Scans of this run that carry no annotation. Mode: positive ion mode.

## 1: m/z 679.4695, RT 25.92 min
```text
283.2643 : 156
309.2800 : 329
310.2817 : 97
644.4504 : 82
648.4470 : 111
648.9539 : 72
677.4805 : 167
679.4683 : 10000
```

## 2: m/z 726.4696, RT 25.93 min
```text
692.4762 : 10000
692.9777 : 7808
693.4794 : 3289
693.9814 : 1111
694.4805 : 311
```

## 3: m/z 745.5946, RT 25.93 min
```text
226.9521 : 125
679.4675 : 500
679.9736 : 286
680.4718 : 111
692.4757 : 887
692.9771 : 848
693.4794 : 326
745.5946 : 10000
```

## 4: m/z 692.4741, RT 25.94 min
```text
309.2796 : 710
310.2831 : 214
692.4766 : 10000
```

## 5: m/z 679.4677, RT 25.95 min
```text
226.9523 : 55
283.2629 : 223
284.2683 : 62
309.2794 : 304
310.2819 : 54
648.4496 : 52
677.4825 : 118
679.4683 : 10000
```

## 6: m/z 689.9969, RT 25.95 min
```text
67.0540 : 324
69.0698 : 348
81.0700 : 439
83.0854 : 352
93.0704 : 165
95.0857 : 401
97.1015 : 205
135.1174 : 153
265.2530 : 368
271.1517 : 293
287.1475 : 164
309.2796 : 10000
310.2827 : 2252
311.2866 : 265
318.2530 : 158
353.3069 : 144
463.3389 : 170
507.3643 : 141
551.3926 : 136
639.4439 : 165
689.9989 : 366
```

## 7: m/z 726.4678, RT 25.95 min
```text
692.4760 : 10000
692.9777 : 8130
693.4794 : 3560
693.9810 : 1100
694.4816 : 294
```

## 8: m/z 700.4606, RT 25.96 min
```text
90.9764 : 807
226.9514 : 1090
294.9397 : 261
309.2793 : 283
362.9271 : 723
430.9159 : 331
670.4625 : 269
700.4626 : 10000
```

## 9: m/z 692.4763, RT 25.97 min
```text
309.2795 : 751
310.2832 : 204
692.4763 : 10000
```

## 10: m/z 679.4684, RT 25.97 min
```text
283.2637 : 211
284.2682 : 74
309.2792 : 267
310.2819 : 65
677.4795 : 97
679.4682 : 10000
```

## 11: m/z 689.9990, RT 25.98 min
```text
67.0543 : 261
69.0697 : 361
79.0544 : 139
81.0696 : 272
83.0854 : 280
93.0698 : 181
95.0859 : 343
97.1016 : 239
109.1013 : 148
121.1013 : 181
265.2532 : 356
271.1521 : 245
309.2792 : 10000
310.2825 : 2295
311.2860 : 309
315.1780 : 152
353.3073 : 180
393.2084 : 143
687.9575 : 148
688.4551 : 139
689.9979 : 333
```

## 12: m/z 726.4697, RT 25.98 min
```text
692.4761 : 10000
692.9777 : 7812
693.4790 : 3545
693.9810 : 1136
694.4828 : 301
```

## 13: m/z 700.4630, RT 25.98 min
```text
90.9769 : 614
158.9639 : 211
226.9522 : 1227
294.9400 : 283
309.2796 : 253
362.9268 : 653
430.9143 : 327
670.4644 : 451
700.4626 : 10000
```

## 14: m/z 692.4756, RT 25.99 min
```text
309.2797 : 645
310.2829 : 203
692.4760 : 10000
```

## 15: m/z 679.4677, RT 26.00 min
```text
283.2633 : 256
284.2679 : 70
309.2796 : 251
310.2813 : 66
677.4810 : 87
679.4675 : 10000
```

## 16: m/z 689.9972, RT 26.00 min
```text
67.0543 : 228
69.0697 : 451
79.0542 : 150
81.0699 : 252
83.0853 : 429
95.0859 : 341
97.1012 : 190
109.1010 : 160
265.2531 : 282
271.1512 : 234
309.2793 : 10000
310.2827 : 2355
311.2862 : 250
318.2547 : 152
349.1847 : 152
353.3072 : 141
393.2086 : 169
507.3640 : 140
687.4561 : 229
687.9595 : 259
688.4581 : 154
689.9977 : 268
```

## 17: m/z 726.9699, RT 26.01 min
```text
226.9514 : 105
692.4763 : 10000
692.9777 : 8423
693.4792 : 3730
693.9815 : 1171
694.4836 : 306
694.9854 : 100
```

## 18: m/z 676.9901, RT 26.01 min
```text
283.2641 : 10000
284.2675 : 1758
309.2794 : 7026
310.2838 : 1187
676.9915 : 789
```

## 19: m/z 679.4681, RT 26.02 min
```text
283.2642 : 345
284.2672 : 67
309.2792 : 289
310.2831 : 76
677.4837 : 68
679.4684 : 10000
```

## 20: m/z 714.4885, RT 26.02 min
```text
265.9622 : 120
309.2799 : 404
310.2818 : 115
679.4674 : 3743
679.9697 : 2612
680.4700 : 1300
680.9720 : 413
714.4886 : 10000
```

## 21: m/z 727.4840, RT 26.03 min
```text
226.9515 : 134
692.4756 : 10000
692.9772 : 7979
693.4789 : 4060
693.9800 : 1272
694.4807 : 336
727.4816 : 8491
```

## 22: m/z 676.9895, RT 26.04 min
```text
95.0860 : 527
226.9521 : 550
283.2634 : 10000
284.2683 : 1290
309.2791 : 6865
310.2817 : 1598
676.9927 : 828
```

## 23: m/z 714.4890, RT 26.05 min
```text
309.2798 : 495
310.2834 : 129
679.4677 : 829
679.9707 : 643
680.4712 : 332
680.9706 : 106
712.0121 : 56
714.4894 : 10000
```

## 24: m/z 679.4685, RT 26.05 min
```text
283.2635 : 217
309.2790 : 240
310.2830 : 66
677.4809 : 65
679.4677 : 10000
```

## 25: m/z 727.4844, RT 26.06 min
```text
692.4761 : 4246
692.9775 : 3401
693.4796 : 1616
693.9796 : 502
694.4830 : 166
727.4822 : 10000
```

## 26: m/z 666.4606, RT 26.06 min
```text
90.9774 : 351
120.9875 : 345
226.9520 : 440
256.9620 : 470
283.2633 : 903
309.2800 : 731
311.2958 : 336
664.4653 : 760
666.4598 : 10000
```

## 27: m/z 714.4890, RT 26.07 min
```text
309.2794 : 566
310.2838 : 152
679.4697 : 231
679.9702 : 187
680.4722 : 101
714.4889 : 10000
```

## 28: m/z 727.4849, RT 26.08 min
```text
692.4754 : 2123
692.9780 : 1761
693.4778 : 733
693.9827 : 243
727.4821 : 10000
```

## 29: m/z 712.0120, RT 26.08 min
```text
69.0698 : 349
79.0542 : 205
81.0700 : 376
83.0850 : 492
93.0697 : 296
95.0856 : 336
109.1017 : 233
121.1008 : 224
226.9518 : 199
265.9626 : 235
271.1505 : 258
309.2790 : 10000
310.2824 : 2133
311.2839 : 300
463.3391 : 201
551.3894 : 238
679.4667 : 1125
679.9688 : 969
680.4716 : 328
709.4622 : 499
709.9683 : 199
712.0104 : 547
```

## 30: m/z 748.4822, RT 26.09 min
```text
226.9524 : 206
679.4648 : 374
679.9692 : 352
680.4708 : 165
705.5021 : 244
714.4879 : 10000
714.9899 : 9126
715.4919 : 3958
715.9923 : 1377
716.4960 : 360
746.6002 : 529
```

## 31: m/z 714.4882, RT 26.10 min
```text
309.2794 : 759
310.2831 : 201
714.4890 : 10000
```

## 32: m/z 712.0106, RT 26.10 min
```text
67.0541 : 253
69.0695 : 491
81.0700 : 248
83.0849 : 426
93.0699 : 188
95.0854 : 436
97.1017 : 333
121.1009 : 155
265.2532 : 260
309.2795 : 10000
310.2828 : 2454
311.2843 : 237
315.1787 : 163
349.1833 : 176
679.4660 : 354
679.9718 : 286
709.4672 : 359
709.9678 : 223
712.0117 : 557
```

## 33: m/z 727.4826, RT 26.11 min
```text
226.9524 : 115
692.4759 : 867
692.9784 : 758
693.4789 : 380
693.9826 : 108
727.4820 : 10000
```

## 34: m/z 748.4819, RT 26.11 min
```text
226.9496 : 113
714.4888 : 10000
714.9906 : 8979
715.4918 : 3821
715.9929 : 1256
716.4957 : 404
746.5947 : 198
```

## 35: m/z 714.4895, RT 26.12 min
```text
309.2797 : 718
310.2828 : 206
714.4890 : 10000
```

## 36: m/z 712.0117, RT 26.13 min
```text
67.0539 : 208
69.0697 : 397
81.0696 : 370
83.0853 : 253
93.0698 : 168
95.0851 : 385
97.1009 : 151
107.0851 : 153
109.1011 : 181
121.1012 : 208
265.2521 : 274
271.1519 : 252
309.2793 : 10000
310.2826 : 2258
311.2856 : 209
349.1833 : 170
353.3042 : 158
393.2125 : 174
679.4687 : 151
709.4641 : 165
709.9694 : 225
712.0112 : 518
```

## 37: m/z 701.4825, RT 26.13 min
```text
90.9766 : 424
158.9639 : 156
160.1342 : 78
226.9521 : 627
283.2634 : 232
294.9395 : 77
309.2794 : 269
310.2820 : 75
362.9286 : 406
430.9142 : 199
701.4814 : 10000
```

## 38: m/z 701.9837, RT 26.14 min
```text
90.9768 : 508
158.9648 : 166
160.1342 : 108
226.9516 : 760
283.2638 : 103
294.9394 : 131
309.2800 : 260
362.9282 : 472
430.9146 : 214
700.4642 : 171
701.9835 : 10000
```

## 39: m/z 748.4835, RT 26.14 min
```text
714.4899 : 10000
714.9917 : 8418
715.4928 : 3806
715.9948 : 1139
716.4955 : 286
746.6003 : 145
```

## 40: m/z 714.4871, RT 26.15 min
```text
309.2792 : 800
310.2825 : 210
714.4889 : 10000
```

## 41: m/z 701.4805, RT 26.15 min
```text
90.9769 : 354
158.9644 : 106
226.9515 : 460
271.1515 : 58
283.2632 : 273
284.2679 : 56
294.9397 : 102
309.2795 : 299
310.2843 : 62
362.9270 : 228
430.9140 : 109
701.4813 : 10000
```

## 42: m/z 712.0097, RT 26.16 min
```text
67.0540 : 175
69.0696 : 557
81.0697 : 368
83.0855 : 324
93.0702 : 152
95.0858 : 337
97.1009 : 247
227.1269 : 151
265.2531 : 340
271.1524 : 205
287.1483 : 141
309.2796 : 10000
310.2822 : 2252
311.2864 : 223
353.3039 : 183
393.2117 : 146
437.2359 : 147
699.4651 : 167
709.4695 : 240
709.9704 : 196
712.0133 : 470
```

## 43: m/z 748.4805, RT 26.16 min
```text
714.4890 : 10000
714.9902 : 8467
715.4921 : 4087
715.9935 : 1339
716.4949 : 284
```

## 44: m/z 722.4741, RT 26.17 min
```text
226.9516 : 184
309.2799 : 284
692.4760 : 316
722.4752 : 10000
```

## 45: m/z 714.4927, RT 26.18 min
```text
309.2796 : 808
310.2827 : 239
714.4890 : 10000
```

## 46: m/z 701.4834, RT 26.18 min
```text
90.9768 : 203
158.9647 : 59
226.9516 : 357
283.2632 : 280
284.2675 : 52
294.9399 : 70
309.2799 : 286
310.2840 : 68
362.9280 : 206
430.9146 : 81
701.4811 : 10000
```

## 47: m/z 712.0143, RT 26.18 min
```text
67.0538 : 190
69.0694 : 384
79.0543 : 157
81.0695 : 309
83.0853 : 318
93.0697 : 182
95.0855 : 265
97.1012 : 184
109.1016 : 275
121.1015 : 192
135.1169 : 141
265.2523 : 155
271.1516 : 286
309.2794 : 10000
310.2828 : 2191
311.2864 : 215
353.3047 : 192
507.3665 : 143
709.4683 : 367
709.9689 : 278
710.4719 : 245
712.0110 : 446
```

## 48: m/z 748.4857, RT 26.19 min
```text
705.4981 : 108
714.4884 : 10000
714.9902 : 8608
715.4913 : 3740
715.9935 : 1332
716.4941 : 406
746.6007 : 107
```

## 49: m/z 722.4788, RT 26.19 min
```text
226.9513 : 142
309.2801 : 183
692.4763 : 401
705.5029 : 145
722.4764 : 10000
```

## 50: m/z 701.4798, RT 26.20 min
```text
90.9767 : 184
158.9638 : 102
226.9518 : 433
283.2634 : 386
284.2669 : 77
294.9380 : 59
309.2794 : 276
310.2824 : 65
362.9267 : 180
430.9137 : 60
701.4804 : 10000
```

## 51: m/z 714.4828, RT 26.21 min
```text
309.2793 : 620
310.2826 : 163
714.4885 : 10000
```

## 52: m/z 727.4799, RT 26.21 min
```text
692.4756 : 545
692.9786 : 396
693.4794 : 228
727.4819 : 10000
```

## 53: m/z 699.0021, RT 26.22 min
```text
90.9768 : 2456
95.0868 : 758
226.9516 : 4097
283.2635 : 10000
284.2669 : 2512
309.2787 : 8481
310.2822 : 1794
362.9272 : 1649
430.9152 : 771
699.0017 : 913
```

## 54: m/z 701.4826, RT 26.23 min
```text
90.9767 : 206
158.9644 : 52
226.9519 : 361
283.2639 : 306
284.2667 : 74
294.9390 : 55
309.2797 : 255
310.2817 : 89
362.9270 : 177
430.9150 : 76
701.4808 : 10000
```

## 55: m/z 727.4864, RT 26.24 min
```text
692.4748 : 268
692.9768 : 234
693.4797 : 136
727.4816 : 10000
```

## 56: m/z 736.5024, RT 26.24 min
```text
226.9529 : 198
309.2793 : 478
701.4811 : 3743
701.9822 : 3450
702.4841 : 1509
702.9859 : 634
736.5018 : 10000
```

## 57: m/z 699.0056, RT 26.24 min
```text
90.9761 : 1381
226.9519 : 3101
283.2634 : 10000
284.2684 : 1990
309.2798 : 8638
310.2839 : 1693
362.9268 : 2216
697.4657 : 1032
```

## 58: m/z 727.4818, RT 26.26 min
```text
226.9513 : 86
692.4761 : 193
692.9764 : 198
693.4756 : 83
727.4824 : 10000
```

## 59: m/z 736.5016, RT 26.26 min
```text
309.2787 : 477
310.2820 : 154
701.4799 : 1157
701.9821 : 1152
702.4837 : 426
702.9824 : 142
736.5016 : 10000
```

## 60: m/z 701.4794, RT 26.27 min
```text
90.9765 : 289
158.9643 : 93
226.9513 : 406
283.2645 : 275
294.9390 : 111
309.2798 : 161
310.2827 : 67
362.9270 : 290
430.9142 : 149
701.4810 : 10000
```

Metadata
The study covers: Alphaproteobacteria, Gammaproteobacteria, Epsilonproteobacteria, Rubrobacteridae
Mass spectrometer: maXis
Study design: Sixty difficult-to-grow marine and terrestrial bacterial strains from four phyla were cultivated and their intracellular metabolomes profiled by LC-MS/MS. The aim was to compare metabolic potential across strains and phyla and pre-select promising producers of novel natural products. The design has one extract per strain and no treatment groups.
Method: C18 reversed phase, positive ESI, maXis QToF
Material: bacterial cells
Extract: acetone extract of biomass
Title: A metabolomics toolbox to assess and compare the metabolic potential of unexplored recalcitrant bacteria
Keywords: recalcitrant bacteria, marine bacteria, soil bacteria, novel bacteria species
